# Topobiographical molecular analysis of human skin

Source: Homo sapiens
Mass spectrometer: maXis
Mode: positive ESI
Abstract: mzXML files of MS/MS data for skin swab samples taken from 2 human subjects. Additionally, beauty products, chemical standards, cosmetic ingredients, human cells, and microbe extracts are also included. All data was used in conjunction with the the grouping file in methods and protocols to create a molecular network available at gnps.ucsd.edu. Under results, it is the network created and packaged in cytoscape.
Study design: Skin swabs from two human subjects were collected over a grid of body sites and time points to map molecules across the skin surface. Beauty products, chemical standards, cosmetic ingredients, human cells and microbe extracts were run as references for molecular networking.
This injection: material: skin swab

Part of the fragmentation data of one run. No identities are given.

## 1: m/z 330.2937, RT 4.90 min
149.0587 999
294.2795 404
105.0323 298
279.2350 104
295.2785 94
150.0622 85
207.1380 68
206.1034 66
238.0942 64
309.0700 61
128.0637 59
151.1472 59
313.3876 59
106.0375 57
107.0872 57
221.0767 57
242.1021 57
105.0672 54
135.1125 54
146.1251 54
169.1238 54
212.1409 54
230.2330 54
275.1618 54
280.2474 54
137.0584 52
139.0369 52
228.2320 52
294.3221 52
295.1890 52
324.1355 52
325.0489 52
91.0536 50
98.9849 50
107.0728 50
123.1110 50

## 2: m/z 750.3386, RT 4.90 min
614.2910 999
613.2842 976
131.0843 897
373.1992 885
155.0858 715
253.1544 647
313.1798 636
141.0716 556
167.0842 511
211.1431 500
195.1196 465
433.2246 454
604.0287 443
673.3027 431
615.3020 397
105.0723 386
169.0989 386
493.2445 363
223.1033 352
714.3927 352
170.0040 340
435.2285 340
181.1032 329
109.0652 318
291.1891 318
346.1786 318
467.2745 318
553.2628 318
748.1626 318
135.0802 307
153.0683 307
173.1394 307
527.2497 307
107.0481 295
115.0523 295
161.0925 295

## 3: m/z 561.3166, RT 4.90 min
373.2224 999
543.3152 800
401.2157 737
387.2362 634
227.1286 460
525.3053 445
213.1100 403
355.2082 403
544.3216 231
228.1341 229
370.2301 204
125.0951 201
356.2136 201
415.2311 194
374.2237 191
245.1353 186
383.2004 184
369.2256 171
526.3026 154
143.1071 136
388.2399 133
527.3148 128
402.2152 126
214.1130 116
126.0994 108
231.1245 108
323.1215 96
524.3610 93
559.3278 91
523.3179 88
109.0527 86
151.1116 86
217.1391 86
293.2131 86
425.2776 78
454.3517 75

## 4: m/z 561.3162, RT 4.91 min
401.2180 999
543.3159 944
373.2209 870
525.3052 639
355.2098 586
227.1264 527
213.1100 491
387.2361 484
544.3171 453
245.1389 429
415.2321 410
374.2216 403
526.3029 305
402.2196 260
369.2273 246
125.0939 241
388.2372 215
313.1978 184
383.2060 155
228.1297 143
375.2246 141
385.2163 134
545.3158 129
559.3191 119
161.0925 112
356.2115 112
231.1213 110
171.1002 107
507.5064 107
357.2279 100
505.3138 100
214.1156 98
528.3138 95
397.2240 91
527.3546 91
541.3422 88

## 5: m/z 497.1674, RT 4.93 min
261.1078 999
495.2915 321
223.1271 265
183.0975 252
195.1361 210
473.2329 203
153.0893 189
275.1684 189
433.0496 189
251.2099 182
375.2093 182
461.2867 182
204.1160 175
303.0494 175
363.2218 175
495.2226 175
127.0757 168
187.1461 168
293.1714 168
351.2501 168
412.1982 168
481.3092 168
95.0842 161
215.0553 161
239.1230 161
257.0765 161
295.1515 161
321.1607 161
395.2296 161
119.0855 154
157.0829 154
195.0972 154
231.1208 154
231.1813 154
251.1721 154
269.0912 154

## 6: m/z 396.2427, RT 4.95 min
298.2730 999
396.2484 677
299.2785 228
280.2580 189
267.1239 100
137.0608 87
378.2315 87
284.1183 81
140.0116 79
341.2009 79
377.2224 73
394.2487 71
344.7117 68
355.2035 68
363.2423 68
378.9349 68
127.0040 66
238.1679 66
251.1533 66
277.0979 66
285.1315 66
394.1987 66
185.1145 63
193.1637 63
209.1516 63
239.1385 63
262.2519 63
336.1756 63
184.0826 60
221.1507 60
269.2250 60
299.1476 60
333.2366 60
351.2129 60
359.2769 60
365.0923 60

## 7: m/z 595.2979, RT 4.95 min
595.3062 999
593.3268 265
337.1037 126
239.1292 107
195.1306 102
98.9822 83
209.0755 83
338.1039 80
95.0482 78
277.1045 78
545.3159 75
148.1824 72
211.1345 72
451.2762 72
121.0659 70
147.1219 70
150.9860 70
205.1285 70
274.1964 70
95.0831 67
163.1455 67
227.1309 67
344.2136 67
350.2411 67
463.3035 67
167.1054 64
196.0676 64
217.1451 64
253.1105 64
585.7914 64
248.1533 62
289.2112 62
546.1472 62
585.3392 62
96.0861 59
260.1619 59

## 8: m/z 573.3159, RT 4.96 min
337.1036 999
261.1093 419
413.2152 410
555.3179 390
365.1343 319
556.3309 216
385.2227 207
245.1335 182
557.2905 182
227.1259 178
125.0950 162
414.2193 149
316.2946 137
387.2319 137
539.3538 137
573.3109 137
553.2771 133
369.2244 129
571.3442 129
141.0935 124
202.1382 124
209.0855 116
260.0978 112
316.6659 112
187.1026 108
215.1779 104
371.2111 104
423.2425 104
562.2332 104
123.0813 100
147.1203 100
149.0606 100
209.1171 100
209.1487 100
237.1387 100
260.1780 100

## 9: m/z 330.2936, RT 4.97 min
294.2787 999
149.0589 421
295.2817 362
312.2891 160
264.2674 136
228.2328 69
313.2898 63
105.0339 62
296.2818 62
211.2025 61

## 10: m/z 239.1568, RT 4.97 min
163.0740 999
105.0327 486
164.0770 133
97.0983 124
191.0859 119
121.1016 115
219.0977 115
151.1075 110
136.9910 106
123.0471 102
237.1534 102
190.0266 97
141.1454 93
127.0757 88
203.1373 88
106.0324 84
237.1795 71

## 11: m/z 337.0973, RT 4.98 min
335.2163 999
335.1790 616
257.2415 530
293.1602 370
137.0987 358
193.1582 358
133.0591 333
183.1102 333
211.0594 333
277.1365 333
167.1080 321
98.9763 308
163.0795 308
277.1783 308
281.0436 308
335.1230 308
184.0692 296
247.0740 296
267.1478 296
283.0871 296
151.1086 284
183.0241 284
273.1670 284
191.0557 271
239.2277 271
334.2827 271
175.0966 259
237.1136 259
303.7421 259
315.1218 259
329.6678 259
105.0337 247
191.0062 247
217.1890 247
249.0938 247
321.1680 247

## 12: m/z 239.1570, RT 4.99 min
239.1595 999
163.0750 959
105.0323 443
164.0773 374
220.1112 87
175.1422 75
227.1154 75
221.1891 72
121.0637 70
139.0768 70
193.1637 70
108.0544 67
111.1158 67
140.0374 67
192.1124 64
195.1778 64
221.0413 64
123.0802 61
137.1143 61
167.1054 61
197.0850 61
95.0851 58
99.0791 58
137.1376 58
171.0659 58
215.9660 58
221.1359 58
123.0427 55
145.1008 55
149.1011 55
154.9770 55
181.1541 55
201.1783 55
213.9111 55
206.1210 43

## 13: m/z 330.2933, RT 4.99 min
149.0592 999
294.2778 260
150.0621 189
105.0324 151
295.2817 98
171.1014 96
189.1162 83
179.1102 68
183.0961 68
230.1155 68
314.2506 68
106.0339 66
243.1520 63
109.1053 61
124.0393 61
137.1353 61
277.2060 61
289.1334 61
107.0829 58
123.1152 58
135.0109 58
244.1140 58
278.2242 58
293.2146 58
311.1462 58
313.2885 58
113.0966 55
125.0951 55
133.1003 55
190.1581 55
209.1150 55
283.2375 55
295.1789 55
92.0485 53
163.0719 53
172.1050 53

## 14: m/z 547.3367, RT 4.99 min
387.2389 999
529.3340 554
369.2265 458
217.1421 364
359.2427 300
530.3428 300
388.2384 293
227.1280 284
511.3271 248
337.1051 235
125.0955 222
233.1525 193
245.1341 187
512.3344 155
545.3369 139
171.1005 135
531.3450 122
143.1022 119
493.3266 119
261.1118 116
285.2090 116
545.2816 106
456.2949 103
125.0610 100
527.3510 100
360.2527 97
233.0760 93
299.1373 93
167.0694 90
528.3547 90
107.0502 87
492.3769 87
109.0996 84
231.1216 84
371.2412 84
485.2759 84

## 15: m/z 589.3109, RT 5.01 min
401.2161 999
227.1263 647
553.2998 605
571.3097 574
415.2319 530
383.2063 436
397.2215 323
402.2184 251
213.1120 210
554.3029 151
572.3134 140
535.2904 117
384.2076 106
416.2325 98
125.0967 83
228.1305 64
403.2222 55
536.2936 50
189.1121 45
398.2260 45
555.3030 45
153.0900 40

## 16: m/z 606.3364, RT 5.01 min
401.2138 999
571.3129 951
227.1280 616
572.3098 549
415.2291 507
383.2037 407
553.2998 376
365.1342 276
125.0952 262
554.3004 257
402.2194 255
397.2213 233
213.1130 219
589.3235 205
157.0844 200
171.0988 178
111.0765 145
245.1379 128
384.2068 109
337.1044 107
228.1318 105
416.2308 102
189.1122 95
261.1105 95
267.1494 90
603.3667 86
97.0991 83
366.1408 81
573.3210 78
574.3137 78
175.0967 76
604.3353 76
535.2883 71
425.6958 69
293.1975 67
403.2254 67

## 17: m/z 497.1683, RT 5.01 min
261.1062 999
495.2823 699
119.0833 557
356.1407 557
267.1541 542
463.2926 500
445.2833 485
461.2679 457
279.1235 442
105.0703 414
419.6872 414
171.0363 400
184.1041 385
209.0854 385
130.0739 371
148.0444 371
155.0314 371
258.2605 371
259.2071 371
464.3181 371
216.1471 357
358.0530 357
94.0738 342
149.0573 342
233.0835 342
235.1247 342
265.1593 342
395.2967 342
136.0408 328
150.0590 328
179.0090 328
183.0966 328
199.1474 328
125.0985 314
209.1154 314
247.1332 314

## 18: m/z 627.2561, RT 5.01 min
227.1286 999
245.0681 987
283.0902 784
263.0797 696
249.0630 670
625.3434 531
267.0891 468
227.0630 455
625.2607 443
369.1835 417
310.1895 379
337.1093 367
361.1974 367
183.1074 354
214.1145 341
246.0748 341
410.6858 341
149.0613 329
387.2387 329
611.3392 329
125.0967 316
215.1398 316
430.7068 316
107.0852 303
319.1152 303
353.1641 303
465.2825 303
126.0647 291
163.0769 291
180.1173 291
193.0785 291
264.0839 291
270.1259 291
367.2036 291
391.2082 291
437.2673 291

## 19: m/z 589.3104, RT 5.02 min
401.2149 999
571.3082 667
415.2294 540
553.2994 513
227.1277 497
383.2059 437
554.3026 327
213.1130 281
245.1396 270
402.2205 232
397.2202 189
429.2464 167
125.0941 159
189.1094 146
572.3105 124
555.3270 119
416.2279 113
398.2256 111
387.1950 108
171.0996 105
587.3096 105
365.1944 103
535.3224 103
203.1073 100
227.1613 100
571.3790 100
587.2922 100
403.2210 97
337.1952 95
456.2598 95
337.1018 89
373.1862 89
153.0869 86
407.2040 86
411.2336 86
279.1112 84

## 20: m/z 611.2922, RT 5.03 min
608.3381 999
123.0801 975
153.0942 902
609.2474 829
609.3234 804
107.0822 780
227.1242 780
268.2600 780
349.6532 731
559.3721 731
327.1275 682
462.7043 682
121.1030 658
127.0062 658
188.0337 658
187.1324 634
352.1895 634
401.2148 634
208.0689 609
209.1233 609
219.1564 609
251.1562 609
263.1623 609
264.1501 609
366.1462 609
369.2331 609
541.8668 609
562.0726 609
179.1054 585
269.0878 585
313.1429 585
325.0488 585
327.1850 585
553.2787 585
125.0977 560
187.0966 560

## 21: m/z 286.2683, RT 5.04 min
268.2624 999
269.2658 205
238.2528 102
250.2512 62

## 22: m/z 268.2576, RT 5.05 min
238.2498 999
250.2526 851
141.1245 802
251.1996 720
233.1913 688
135.0812 458
94.0757 426
180.1120 426
93.0718 409
109.0610 409
123.1176 393
189.0957 393
211.1344 393
238.2936 393
197.0124 377
202.0788 377
215.1776 377
131.0826 360
143.0865 360
235.1643 360
107.0872 344
121.1008 344
133.1163 344
147.1160 344
179.1394 344
180.9909 344
91.0498 327
95.0909 327
209.1139 327
97.0669 311
123.0801 311
179.1793 311
251.2540 311
223.2082 295
252.1999 262

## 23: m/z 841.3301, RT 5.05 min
279.1714 999
145.0987 796
601.2584 715
481.2143 635
105.0693 608
541.2427 567
227.1279 553
155.0807 540
239.1337 540
129.0701 513
181.0996 513
222.1409 473
230.1274 459
119.0826 445
339.1909 432
838.4042 419
121.1030 405
192.0931 405
219.1210 405
221.1288 405
839.4006 405
648.7145 378
107.0879 364
125.0555 351
161.0963 351
209.1005 351
261.1540 351
361.1696 351
603.2715 351
204.0904 338
217.1127 338
387.1722 338
643.6959 338
91.0554 324
193.1026 324
195.1178 324

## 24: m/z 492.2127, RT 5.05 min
149.0592 999
193.0851 634
341.1005 509
105.0328 422
117.0901 408
342.1042 141
475.1926 133
149.0250 125
261.1069 119
489.3175 108
207.0597 93
194.0892 91
489.2314 91
265.1063 82
457.3741 82
150.0623 79
191.0831 79
197.1073 79
197.0040 76
203.0918 76
265.1917 76
337.2005 76
388.2449 76
76.0593 74
199.1165 74
133.0865 71
209.1486 71
269.1890 71
360.1930 71
489.2783 71
179.1056 68
287.1422 68
377.2724 68
117.1581 65
187.1487 65
212.0975 65

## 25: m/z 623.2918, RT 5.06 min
621.3531 999
123.0802 540
191.1491 524
621.3996 524
455.1828 491
481.2244 491
214.1321 475
223.1241 459
377.2609 459
323.1424 442
386.1519 442
621.2902 442
97.1002 409
124.0149 409
406.9875 393
585.3183 393
131.0849 377
233.0788 377
235.1461 377
244.2382 377
325.1565 377
427.6795 377
462.2598 377
542.7837 377
579.8444 377
134.0562 360
161.0118 360
163.0109 360
163.1455 360
177.1122 360
209.0768 360
236.0952 360
268.2527 360
293.1737 360
337.1956 360
418.2386 360

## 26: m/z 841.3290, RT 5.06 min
279.1692 999
157.0965 775
142.0753 671
143.0866 641
481.2194 641
601.2762 641
839.4205 641
339.1922 611
361.1751 611
147.0816 596
155.0823 596
131.0856 582
385.1915 567
166.0764 552
195.1176 537
337.2189 492
161.0900 477
280.1716 477
721.2886 462
165.0702 447
193.1037 447
180.0865 417
221.1334 417
146.1011 403
147.1170 403
168.1011 403
187.1128 403
288.8224 403
125.0577 388
135.0825 388
259.1645 388
379.1384 388
139.0745 373
141.0887 373
184.1177 373
209.0969 373

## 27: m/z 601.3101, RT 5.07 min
583.3115 999
365.1341 676
413.2154 441
261.1099 315
414.2124 263
227.1250 259
397.2155 247
415.2293 230
584.3076 210
95.0842 186
599.3365 186
268.2602 182
398.2264 158
125.0926 150
286.2737 150
141.0934 146
373.1671 146
366.1356 142
395.2004 142
228.1292 138
164.0763 121
375.1823 117
145.1031 109
97.1002 105
365.1948 105
416.2283 105
225.1213 101
335.2150 101
91.0612 97
121.0987 97
305.1747 97
315.1111 97
321.1536 97
565.3049 97
583.5798 97
123.0804 93

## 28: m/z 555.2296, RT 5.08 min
131.0844 999
245.1350 908
495.2192 757
227.1280 736
146.1040 615
173.1305 505
553.2966 444
293.2037 424
295.2282 424
117.0691 414
281.1850 414
399.2320 414
123.0780 393
227.1653 383
519.2864 383
125.0965 343
294.2232 343
503.2896 343
345.1991 333
539.3608 333
475.2285 323
523.3605 323
155.1039 313
315.1939 313
504.3093 313
535.3474 313
206.1235 303
228.1362 303
157.1078 292
109.1010 283
135.0779 283
195.1391 283
309.1330 283
353.2427 283
355.1936 283
496.2255 283

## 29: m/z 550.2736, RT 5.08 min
473.2389 999
233.1537 882
173.1327 862
474.2381 265
234.1564 229
547.3562 225
131.0839 217
337.1055 193
174.1329 177
293.1778 144
117.0706 136
145.1005 132
357.2185 128
475.2399 128
353.1895 120
548.3373 120
547.2396 116
95.0483 112
313.0640 112
95.0828 104
220.1673 104
228.1225 104
291.2095 104
513.3049 104
100.9900 100
211.9586 100
274.0746 100
294.1755 100
414.2109 100
116.0632 96
120.0922 96
158.1062 96
189.0904 96
199.1194 96
211.1345 96
240.1264 96

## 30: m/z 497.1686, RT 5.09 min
261.1068 999
105.0316 313
397.1886 252
163.1430 206
150.0640 198
161.1329 198
295.2044 198
460.2675 198
107.0854 183
109.0985 183
163.0744 183
204.1445 183
233.0958 183
279.0573 183
308.1860 183
105.0703 175
133.1003 175
245.1403 175
259.1720 175
268.1821 175
357.2523 175
159.1178 168
208.1178 168
210.1188 168
293.0751 168
340.0764 168
411.3228 168
165.1246 160
251.2131 160
293.2045 160
328.2326 160
347.2227 160
414.7007 160
440.6541 160
441.2552 160
477.2769 160

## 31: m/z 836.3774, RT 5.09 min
836.3883 999
399.2157 698
699.3196 698
700.3290 666
759.3505 491
639.3021 460
279.1773 452
143.0864 412
117.0714 365
141.0722 357
640.3045 357
131.0856 333
125.0956 325
361.1711 317
169.0996 301
193.0962 301
221.1203 293
149.0889 278
167.0832 254
541.2340 254
243.1210 246
602.3199 246
119.0899 238
320.2031 238
520.2653 238
105.0703 230
95.0476 222
459.2377 222
524.7010 222
192.0931 214
259.0984 206
489.0191 206
564.6447 206
112.0398 198
275.0728 198
291.2197 198

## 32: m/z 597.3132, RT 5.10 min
595.3471 999
228.1333 238
147.1194 224
541.3283 191
365.1035 177
227.1260 168
559.3229 163
365.1315 159
543.3095 159
283.1471 154
561.3422 149
125.0971 135
290.2229 135
309.2078 135
335.1737 135
398.2152 126
583.3124 126
595.1489 126
321.1606 121
340.0725 121
532.2374 121
581.2814 121
107.0875 117
151.0690 117
153.0966 117
379.2521 117
402.2205 117
545.3666 117
91.0538 112
138.0704 112
161.1001 112
163.0693 112
197.1352 112
211.0900 112
281.1734 112
306.0818 112

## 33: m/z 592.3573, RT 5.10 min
557.3309 999
387.2371 940
227.1270 549
539.3203 495
369.2259 376
558.3296 302
415.2291 300
125.0951 276
540.3228 269
388.2372 267
245.1387 219
575.3429 217
416.2314 185
370.2337 163
397.2183 152
399.2350 145
109.0984 139
537.3429 135
590.3781 124
555.3509 111
117.0742 104
228.1282 98
417.2373 93
107.0852 89
133.0957 89
171.1005 87
313.1998 82
193.1196 76
227.0614 74
337.1020 74
367.2483 74
389.2411 74
589.2861 74
590.3399 74
293.2124 72
455.2614 72

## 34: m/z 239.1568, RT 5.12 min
163.0741 999
239.1607 674
105.0327 457
109.1000 137
164.0793 111
117.0935 97
119.0855 88
219.1150 86
237.1287 80
121.0986 77
145.0527 77
211.0707 71
135.0824 68
209.1773 68
113.9630 66
178.9930 66
189.0847 66
221.1860 66
107.0872 63
123.0470 63
125.0599 60
136.0779 60
151.1472 60
160.0872 60
160.9966 60
179.1473 60
106.0393 57
113.0585 57
165.0801 57
223.1270 57
123.0779 54
177.1676 54
183.1046 54
193.1608 54
237.0767 54

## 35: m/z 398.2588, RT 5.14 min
300.2882 999
301.2943 114
282.2765 84
193.1194 72
283.2764 72
302.2998 64
107.0873 46
288.8563 46
119.0877 41
185.1199 41

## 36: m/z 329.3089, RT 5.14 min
149.0585 999
268.2626 925
269.2641 312
105.0329 245
245.0647 141
296.2305 108
109.0632 104
211.2096 100
293.0921 100
191.1848 97
193.1140 97
217.0923 97
226.0799 97
286.2749 97
298.0929 97
141.0934 89
158.9999 89
275.2014 89
293.1738 89
127.1116 85
177.1272 85
197.1241 85
95.0812 82
129.0692 82
176.9932 82
241.0700 82
243.1086 82
263.2044 82
267.0632 82
135.1173 78
151.1473 78
198.1387 78
228.1713 78
242.0960 78
245.1433 78
270.2372 78

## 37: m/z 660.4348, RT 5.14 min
318.2971 999
319.2999 405
227.1290 253
365.1305 177
469.2442 173
415.2758 169
625.3477 160
453.2433 144
643.3787 140
199.1306 112
133.1026 108
127.0690 104
128.0592 104
207.0980 104
210.1563 104
434.7144 104
247.1302 100
319.1615 100
366.1377 100
369.0614 100
526.3098 100
121.1053 96
202.0930 96
243.1520 96
257.0702 96
361.1635 96
458.3059 96
641.4333 96
109.1005 92
210.1159 92
257.1690 92
272.9764 92
333.2076 92
368.2331 92
480.2132 92
545.2740 92

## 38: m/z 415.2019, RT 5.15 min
119.0851 999
135.0794 181
120.0882 176
107.0847 146
281.1373 70
115.0536 55
103.0559 51
104.0626 49
105.0667 48
147.0646 48
413.1873 48
129.0553 44

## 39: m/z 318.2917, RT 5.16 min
316.3180 999
300.2885 785
282.2778 445
149.0592 345
301.2943 310
283.2921 183
151.0691 175
275.1421 131
198.2003 122
221.2306 122
203.0665 118
183.1021 109
280.2309 109
150.0696 105
156.0729 105
239.1446 105
281.8808 105
105.0683 100
162.1086 100
177.0842 100
280.2717 100
203.1339 96
257.1818 96
95.0832 92
159.1178 92
301.1317 92
105.0340 87
233.0715 87
277.0284 87
302.2885 87
105.0011 83
178.0899 83
265.2670 83
270.2765 83
314.1414 83
252.2673 65

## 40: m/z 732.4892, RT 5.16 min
318.2983 999
177.0522 280
316.3215 272
319.3006 240
437.1878 213
300.2852 158
320.3080 146
270.2849 137
729.3942 134
203.1055 120
423.1964 117
415.2033 114
732.4890 114
281.1369 108
327.1527 105
301.2929 99
149.0598 96
321.3034 93
521.2062 93
321.2179 91
301.1178 88
654.3581 88
317.3213 82
356.9668 82
117.0339 79
137.0236 79
145.0286 79
171.1163 79
161.0093 76
188.0938 76
397.2183 76
428.2637 76
506.0298 76
697.4279 76
178.0586 73
397.6801 73
